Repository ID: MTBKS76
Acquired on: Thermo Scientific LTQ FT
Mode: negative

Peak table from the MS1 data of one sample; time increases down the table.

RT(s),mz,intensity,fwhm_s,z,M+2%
1644,1270.578,6.4e3,14,1,-
1646,1145.693,3.0e4,121,-,-
1646,791.214,2.0e4,23,1,15
1646,1147.700,7.5e3,117,-,-
1646,643.191,6.6e3,31,1,-
1647,665.232,6.9e3,12,1,-
1647,885.196,5.7e3,10,-,-
1647,349.107,5.2e3,31,-,-
1649,417.102,2.8e4,22,1,-
1649,491.120,1.9e4,15,1,-
1649,395.120,1.7e4,20,1,-
1649,783.239,1.1e4,13,1,-
1649,501.103,7.1e3,19,-,-
1649,1075.318,6.8e3,13,-,-
1649,591.068,6.7e3,21,-,-
1649,485.090,6.1e3,19,-,-
1650,699.238,3.9e4,13,1,8
1650,305.125,2.8e4,21,1,-
1650,947.307,2.7e4,14,1,15
1650,569.085,1.5e4,19,1,59
1650,721.220,1.4e4,10,1,-
1650,698.226,1.3e4,20,-,-
1650,306.077,5.1e3,36,-,-
1654,831.858,2.3e4,8,2,-
1654,1304.571,9.0e3,12,-,-
1654,667.192,6.9e3,13,1,-
1654,969.291,6.3e3,16,-,-
1654,881.368,5.2e3,12,-,-
1654,225.062,4.7e3,25,-,-
1655,697.164,3.9e4,17,1,11
1655,677.174,3.5e4,17,1,-
1655,713.793,3.1e4,11,2,-
1655,674.785,1.7e4,11,2,-
1655,923.371,1.2e4,8,2,-
1655,535.110,1.2e4,14,-,-
1655,727.142,7.6e3,32,1,-
1655,793.184,6.2e3,32,-,-
1655,747.786,4.7e3,6,-,-
1657,766.782,2.4e4,9,2,-
1657,1315.097,1.4e4,11,1,-
